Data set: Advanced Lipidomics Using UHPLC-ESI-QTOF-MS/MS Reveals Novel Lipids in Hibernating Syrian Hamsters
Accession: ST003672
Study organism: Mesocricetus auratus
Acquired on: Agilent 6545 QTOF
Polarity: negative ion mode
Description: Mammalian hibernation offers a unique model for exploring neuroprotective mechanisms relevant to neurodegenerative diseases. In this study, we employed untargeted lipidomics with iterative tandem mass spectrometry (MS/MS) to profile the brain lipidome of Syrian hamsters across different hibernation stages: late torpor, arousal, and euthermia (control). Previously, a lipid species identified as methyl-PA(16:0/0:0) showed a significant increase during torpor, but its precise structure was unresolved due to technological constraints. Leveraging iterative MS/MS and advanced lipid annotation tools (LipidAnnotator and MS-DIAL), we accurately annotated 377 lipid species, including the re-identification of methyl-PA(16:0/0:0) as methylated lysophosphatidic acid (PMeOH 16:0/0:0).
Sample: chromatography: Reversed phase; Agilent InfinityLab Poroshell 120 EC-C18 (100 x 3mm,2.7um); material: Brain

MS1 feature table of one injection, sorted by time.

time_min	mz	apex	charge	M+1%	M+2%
8.75	918.594	5.8e2	-	-	-
8.75	902.565	2.3e3	1	62	27
8.75	827.601	1.7e3	-	-	-
8.75	809.595	1.6e3	-	-	-
8.76	824.508	7.4e2	-	-	-
8.76	271.228	6.4e2	-	-	-
8.76	768.580	6.2e2	-	-	-
8.76	966.610	2.1e3	1	54	27
8.76	874.534	1.6e3	1	64	-
8.76	98.939	7.2e2	-	-	-
8.76	879.605	6.9e2	1	56	-
8.76	870.645	6.1e2	1	54	-
8.76	482.298	5.8e2	-	-	-
8.77	808.592	3.8e3	-	-	-
8.77	826.548	7.6e2	-	-	-
8.77	822.511	6.4e2	-	-	-
8.77	813.568	5.9e2	-	-	-
8.77	810.597	5.8e2	-	-	-
8.77	788.586	1.9e3	-	-	-
8.77	842.613	6.4e2	1	56	-
8.77	1070.595	7.1e2	-	-	-
8.79	468.281	1.9e3	-	-	-
8.79	285.181	1.3e3	-	-	-
8.79	132.923	6.3e2	-	-	-
8.80	764.522	1.1e3	1	49	-
8.80	87.045	8.6e2	-	-	-
8.81	863.610	2.7e3	1	40	-
8.82	904.617	1.2e3	1	69	-
8.82	675.021	5.9e2	-	-	-
8.82	176.948	5.9e2	-	-	-
8.83	199.170	6.2e2	-	-	-
8.84	253.082	7.2e2	-	-	-
8.84	749.531	9.6e2	-	-	-
8.85	116.972	7.4e2	-	-	-
8.85	352.998	6.6e2	-	-	-
8.85	158.938	6.0e2	-	-	-
8.86	748.527	1.2e3	-	-	-
8.87	61.989	3.0e3	-	-	-
8.87	469.300	8.1e2	-	-	-
8.88	182.970	5.9e2	-	-	-
8.88	411.347	5.6e2	-	-	-
8.89	618.429	8.6e2	-	-	-
8.89	89.024	5.9e2	-	-	-
8.90	96.960	6.2e2	-	-	-
8.90	228.938	6.2e2	-	-	-
8.90	115.920	9.7e2	-	-	-
8.90	668.455	8.9e2	-	-	-
8.91	593.019	1.0e3	-	-	-
8.91	602.511	7.3e2	-	-	-
8.92	623.523	2.8e3	-	-	-
8.92	616.429	8.7e2	-	-	-
8.92	804.516	7.1e2	-	-	-
8.93	130.943	6.7e2	-	-	-
8.93	575.482	1.7e3	1	26	-
8.93	696.487	1.0e3	1	50	-
8.94	652.503	1.0e3	-	-	-
8.94	158.975	9.0e2	-	-	-
8.94	65.002	5.7e2	-	-	-
8.95	722.512	3.4e3	-	-	-
8.95	792.744	7.0e2	1	80	-
8.96	621.522	1.9e3	-	-	-
8.96	84.011	1.1e3	-	-	-
8.96	1117.622	1.2e3	-	-	-
8.96	975.599	9.1e2	-	-	-
8.96	820.775	7.7e2	1	56	-
8.96	624.523	7.6e2	-	-	-
8.96	752.522	6.2e2	-	-	-
8.97	701.512	1.5e3	1	59	-
8.97	723.515	1.5e3	-	-	-
8.97	538.510	7.6e2	-	-	-
8.98	765.567	1.0e3	-	-	-
8.98	671.501	6.5e2	1	66	-
8.98	727.520	6.4e2	-	-	-
8.98	1036.624	1.7e3	-	-	-
8.98	468.281	1.3e3	-	-	-
8.98	624.504	7.9e2	-	-	-
8.98	411.347	6.9e2	-	-	-
8.98	813.531	6.6e2	-	-	-
8.98	1118.626	6.6e2	-	-	-
8.99	893.597	1.8e3	1	46	28
8.99	830.492	9.3e2	-	-	-
8.99	519.281	6.0e2	-	-	-
8.99	898.611	5.8e2	-	-	-
8.99	814.605	1.0e3	-	-	-
8.99	979.611	7.0e2	-	-	-
9.01	1035.620	2.7e3	-	-	-
9.01	811.593	1.2e3	1	67	-
9.01	740.524	1.1e3	1	34	-
9.01	726.505	1.0e3	-	-	-
9.01	644.502	7.9e2	-	-	-
9.01	1037.626	7.2e2	-	-	-
9.01	847.569	7.2e2	-	-	-
9.01	1520.208	6.9e2	1	105	-
9.01	775.548	3.1e3	1	50	-
9.01	836.580	7.2e2	-	-	-
9.01	766.570	7.2e2	-	-	-
9.02	815.606	2.9e3	1	49	13
9.02	897.609	8.9e2	-	-	-
9.02	810.563	6.3e2	-	-	-
9.03	890.599	8.0e2	1	64	-
9.04	715.575	6.7e2	-	-	-
9.05	1605.175	6.4e2	1	104	54
9.05	739.527	6.0e2	-	-	-
9.06	763.527	8.6e2	-	-	-
9.06	839.562	1.0e3	-	-	-
9.07	1523.172	1.4e3	1	96	49
9.07	639.567	5.9e2	-	-	-
9.08	772.555	8.6e2	-	-	-
9.09	838.559	1.6e3	-	-	-
9.09	877.587	1.1e3	-	-	-
9.10	1527.139	2.2e3	-	-	-
9.10	1609.141	1.0e3	1	48	-
9.12	772.566	7.7e2	-	-	-
9.12	769.535	7.1e2	-	-	-
9.13	729.468	1.4e3	-	-	-
9.13	796.549	6.7e2	-	-	-
9.13	748.528	8.4e2	-	-	-
9.13	770.530	6.9e2	-	-	-
9.13	1526.136	2.2e3	-	-	-
9.13	768.531	1.3e3	-	-	-
9.13	817.573	7.9e2	-	-	-
9.14	1528.141	1.1e3	-	-	-
9.14	1039.587	1.5e3	-	-	-
9.14	1608.139	1.1e3	-	-	-
9.14	1120.586	9.7e2	1	75	-
9.14	850.534	7.6e2	-	-	-
9.14	830.527	5.9e2	-	-	-
9.15	915.455	6.6e2	-	-	-
9.15	978.563	5.9e2	-	-	-
9.15	687.544	8.2e2	-	-	-
9.15	718.538	6.5e2	-	-	-
9.17	896.560	9.9e2	1	51	-
9.17	890.555	7.0e2	-	-	-
9.18	226.163	6.0e2	-	-	-
9.18	1038.584	3.0e3	-	-	-
9.18	730.471	7.6e2	-	-	-
9.18	832.533	6.6e2	-	-	-
9.18	1040.589	6.1e2	-	-	-
9.18	899.576	6.1e2	-	-	-
9.18	833.452	1.3e3	-	-	-
9.19	828.619	7.1e2	1	64	-
9.19	811.471	6.0e2	-	-	-
9.19	768.598	2.4e3	-	-	-
9.21	795.551	1.3e3	-	-	-
9.21	889.626	7.8e2	1	47	-
9.22	769.602	1.1e3	-	-	-
9.22	974.533	8.0e2	1	54	-
9.22	697.517	2.8e3	-	-	-
9.22	786.565	8.4e2	-	-	-
9.22	110.007	5.9e2	-	-	-
9.23	152.992	1.7e3	-	-	-
9.23	674.520	6.9e2	-	-	-
9.23	804.574	6.4e2	-	-	-
9.24	893.532	7.8e2	-	-	-
9.24	791.552	6.1e2	-	-	-
9.24	470.279	5.9e2	-	-	-
9.24	877.553	5.9e2	-	-	-
9.24	810.526	3.6e3	1	56	18
9.25	892.529	1.9e3	-	-	-
9.25	673.516	1.3e3	-	-	-
9.25	151.995	9.2e2	-	-	-
9.25	347.010	5.6e2	-	-	-
9.25	698.519	1.6e3	1	34	-
9.25	840.609	1.5e3	1	53	-
9.25	888.622	1.1e3	-	-	-
9.26	396.392	1.5e3	-	-	-
9.27	199.170	5.8e2	-	-	-
9.27	1553.152	5.7e2	-	-	-
9.27	628.551	5.7e2	-	-	-
9.27	840.582	2.6e3	-	-	-
9.27	813.606	1.8e3	1	30	-
9.28	868.611	1.7e3	1	49	19
9.28	287.993	5.6e2	-	-	-
9.29	892.606	2.2e3	-	-	-
9.29	983.019	9.3e2	-	-	-
9.29	950.615	6.1e2	-	-	-
9.29	772.590	5.8e2	1	75	-
9.29	812.603	3.7e3	-	-	-
9.29	841.585	1.1e3	1	56	-
9.29	811.606	8.9e2	-	-	-
9.30	764.564	1.7e3	1	54	-
9.30	253.082	6.6e2	-	-	-
9.30	974.607	5.9e2	-	-	-
9.30	893.609	1.2e3	-	-	-
9.31	790.589	2.1e3	1	36	-
9.31	903.569	7.5e2	-	-	-
9.31	741.525	5.8e2	-	-	-
9.31	265.147	6.6e2	-	-	-
9.32	399.269	1.2e3	-	-	-
9.33	722.504	8.2e2	-	-	-
9.34	582.526	8.6e2	-	-	-
9.34	837.486	6.4e2	-	-	-
9.35	601.498	1.8e3	1	29	-
9.35	854.726	5.8e2	-	-	-
9.36	590.512	7.9e2	-	-	-
9.36	628.528	8.4e2	1	35	-
9.37	647.539	2.0e3	-	-	-
9.37	507.354	1.0e3	-	-	-
9.37	822.599	1.0e3	-	-	-
9.37	609.527	8.4e2	-	-	-
9.38	646.552	7.4e2	-	-	-
9.38	840.710	9.9e2	1	54	-
9.38	627.522	1.8e3	-	-	-
9.39	650.541	1.1e3	-	-	-
9.39	608.524	1.6e3	-	-	-
9.39	756.487	8.4e2	-	-	-
9.39	746.568	5.9e2	-	-	-
9.40	85.008	3.7e3	-	-	-
9.40	579.393	2.8e3	-	-	-
9.40	846.790	7.0e2	-	-	-
9.41	794.547	1.5e3	-	-	-
9.41	858.548	8.4e2	1	56	-
9.41	102.964	5.7e2	-	-	-
9.41	1661.172	1.4e3	1	61	-
9.41	822.570	8.7e2	-	-	-
9.41	657.509	5.9e2	-	-	-
9.41	581.393	7.4e2	-	-	-
9.42	1581.173	8.3e2	-	-	-
9.42	621.473	2.7e3	-	-	-
9.42	690.507	1.1e3	-	-	-
9.43	1660.169	1.5e3	-	-	-
9.43	512.353	6.8e2	-	-	-
9.45	580.395	1.3e3	-	-	-
9.45	1066.604	7.0e2	-	-	-
9.45	922.575	1.0e3	-	-	-
9.46	916.570	7.0e2	-	-	-
9.46	744.554	9.9e2	-	-	-
9.47	856.543	6.3e2	-	-	-
9.47	846.591	5.8e2	-	-	-
9.47	766.538	1.9e3	1	56	16
9.48	1064.599	2.8e3	-	-	-
9.48	876.549	7.9e2	-	-	-
9.48	860.471	6.6e2	-	-	-
9.48	984.602	1.8e3	-	-	-
9.48	755.483	1.5e3	-	-	-
9.48	843.589	8.9e2	-	-	-
9.50	1146.601	1.1e3	-	-	-
9.51	1004.578	5.9e2	-	-	-
9.51	154.947	7.8e2	-	-	-
9.51	1147.604	6.8e2	-	-	-
9.52	1065.602	1.7e3	-	-	-
9.52	927.592	6.8e2	-	-	-
9.54	469.301	1.2e3	-	-	-
9.54	699.532	6.2e2	-	-	-
9.55	620.525	1.1e3	1	64	-
9.55	983.019	8.7e2	-	-	-
9.55	941.470	6.5e2	1	59	-
9.56	421.297	6.4e2	-	-	-
9.57	859.467	1.1e3	-	-	-
9.57	278.186	5.8e2	-	-	-
9.57	225.160	1.9e3	-	-	-
9.57	269.212	8.3e2	-	-	-
9.58	815.563	7.6e2	-	-	-
9.60	814.559	1.3e3	-	-	-
9.60	983.019	7.8e2	-	-	-
9.61	956.550	6.9e2	-	-	-
9.62	898.535	9.0e2	-	-	-
9.62	793.550	1.1e3	-	-	-
9.62	666.297	6.1e2	-	-	-
9.63	1036.547	1.2e3	-	-	-
9.63	123.969	6.6e2	-	-	-
9.63	1118.549	6.3e2	-	-	-
9.63	954.544	3.0e3	1	55	-
9.64	277.184	2.3e3	-	-	-
9.64	1037.550	6.9e2	-	-	-
9.65	780.575	1.3e3	-	-	-
9.65	745.602	1.1e3	1	39	-
9.65	804.620	9.8e2	1	60	-
9.65	961.608	1.2e3	-	-	-
9.65	410.279	1.3e3	-	-	-
9.66	744.598	2.6e3	-	-	-
9.66	807.594	1.4e3	1	51	-
9.66	529.461	9.5e2	-	-	-
9.66	875.523	7.8e2	-	-	-
9.66	291.199	1.8e3	-	-	-
9.66	297.152	8.6e2	-	-	-
9.66	836.541	5.7e2	-	-	-
9.67	781.578	7.3e2	-	-	-
9.67	353.341	6.3e2	-	-	-
9.67	810.605	5.8e2	1	70	-
9.68	881.608	1.7e3	1	27	-
9.68	712.536	5.9e2	-	-	-
9.68	411.347	5.6e2	-	-	-
9.68	319.231	7.3e2	-	-	-
9.68	523.452	5.7e2	-	-	-
9.69	960.605	1.9e3	-	-	-
9.69	830.614	9.0e2	-	-	-
9.69	309.172	6.3e2	-	-	-
9.69	389.291	6.4e2	-	-	-
9.69	782.574	6.0e2	-	-	-
9.69	987.624	2.1e3	1	33	-
9.69	927.611	1.0e3	-	-	-
9.70	1008.608	1.3e3	1	50	-
9.70	1068.622	8.9e2	-	-	-
9.70	271.227	6.2e2	-	-	-
9.71	468.281	1.6e3	-	-	-
9.71	293.176	2.0e3	-	-	-
9.72	986.620	3.4e3	-	-	-
9.72	926.602	1.9e3	-	-	-
9.72	305.215	1.8e3	-	-	-
9.72	711.533	9.9e2	-	-	-
9.72	1090.608	9.0e2	-	-	-
9.72	253.216	6.0e2	-	-	-
9.72	265.147	9.9e2	-	-	-
9.72	1069.626	7.5e2	-	-	-
9.73	598.541	3.0e3	1	40	-
9.74	962.532	9.7e2	1	48	-
9.74	121.029	7.7e2	-	-	-
9.74	687.533	6.0e2	-	-	-
9.75	880.528	1.9e3	1	56	-
9.75	689.512	1.3e3	1	47	-
9.75	601.513	8.1e2	-	-	-
9.76	101.060	5.9e2	-	-	-
9.76	117.019	5.7e2	-	-	-
9.76	468.281	1.5e3	-	-	-
9.76	765.543	1.6e3	1	61	-
9.77	798.525	3.8e3	1	55	17
9.77	152.992	3.2e3	-	-	-
9.78	812.624	7.1e2	-	-	-
9.78	176.949	6.3e2	-	-	-
9.79	951.612	6.4e2	-	-	-
9.79	98.939	7.2e2	-	-	-
9.80	950.609	1.0e3	-	-	-
9.80	869.609	2.0e3	-	-	-
9.81	199.169	6.6e2	-	-	-
9.82	519.281	6.2e2	-	-	-
9.83	868.606	3.7e3	-	-	-
9.83	870.610	7.6e2	-	-	-
9.83	983.019	7.9e2	-	-	-
9.85	151.995	1.8e3	-	-	-
9.85	876.622	8.3e2	1	51	-
9.85	154.947	5.9e2	-	-	-
9.85	156.943	5.9e2	-	-	-
9.89	176.948	5.7e2	-	-	-
9.90	756.598	1.9e3	-	-	-
9.90	143.991	6.1e2	-	-	-
9.91	816.619	6.3e2	-	-	-
9.93	757.601	9.3e2	-	-	-
9.93	116.972	5.8e2	-	-	-
9.93	1006.008	5.7e2	-	-	-
9.94	792.631	2.2e3	-	-	-
9.94	519.284	6.0e2	-	-	-
9.94	792.573	8.8e2	-	-	-
9.95	806.590	9.9e2	-	-	-
9.95	793.633	6.0e2	-	-	-
9.96	874.633	6.9e2	-	-	-
9.96	182.970	6.3e2	-	-	-
9.96	228.937	6.1e2	-	-	-
9.97	595.541	1.7e3	1	51	-
9.97	111.004	1.2e3	-	-	-
9.97	345.015	5.7e2	-	-	-
9.98	873.630	9.6e2	-	-	-
9.99	469.005	6.2e2	-	-	-
9.99	172.998	6.0e2	-	-	-
10.00	469.297	8.3e2	-	-	-
10.00	907.547	6.0e2	-	-	-
10.02	773.577	6.5e2	-	-	-
10.02	879.533	5.9e2	-	-	-
10.03	824.548	2.4e3	1	64	-
10.04	185.081	7.2e2	-	-	-
10.04	797.530	1.3e3	-	-	-
10.04	906.544	1.2e3	-	-	-
10.04	517.298	6.8e2	-	-	-
10.05	823.560	3.6e3	-	-	-
10.06	98.939	7.6e2	-	-	-
10.08	715.973	9.7e2	-	-	-
10.08	988.546	5.7e2	-	-	-
10.09	769.547	8.7e2	-	-	-
10.10	850.544	1.2e3	-	-	-
10.11	636.536	9.2e2	-	-	-
10.11	369.301	6.5e2	-	-	-
10.11	665.514	6.4e2	-	-	-
10.11	851.520	6.1e2	-	-	-
10.11	80.963	5.9e2	-	-	-
10.11	312.172	5.9e2	-	-	-
10.12	932.547	5.9e2	-	-	-
10.12	613.515	3.1e3	-	-	-
10.12	930.544	2.7e3	-	-	-
10.12	1012.546	1.3e3	-	-	-
10.12	550.520	1.1e3	1	39	-
10.12	1095.553	5.7e2	-	-	-
10.13	664.513	1.1e3	-	-	-
10.13	874.535	9.8e2	1	45	-
10.13	171.066	1.1e3	-	-	-
10.14	931.548	1.3e3	-	-	-
10.14	614.519	1.4e3	1	24	-
10.14	586.496	9.5e2	-	-	-
10.14	1094.549	6.8e2	-	-	-
10.15	1013.550	8.5e2	-	-	-
10.15	756.554	7.5e2	-	-	-
10.16	469.298	9.8e2	-	-	-
10.16	471.334	8.2e2	-	-	-
10.16	666.296	6.0e2	-	-	-
10.17	944.610	6.0e2	1	70	-
10.17	905.621	1.1e3	-	-	-
10.17	1074.610	6.4e2	-	-	-
10.18	983.018	7.7e2	-	-	-
10.18	131.034	7.6e2	-	-	-
10.19	278.186	6.6e2	-	-	-
10.19	279.232	7.5e2	-	-	-
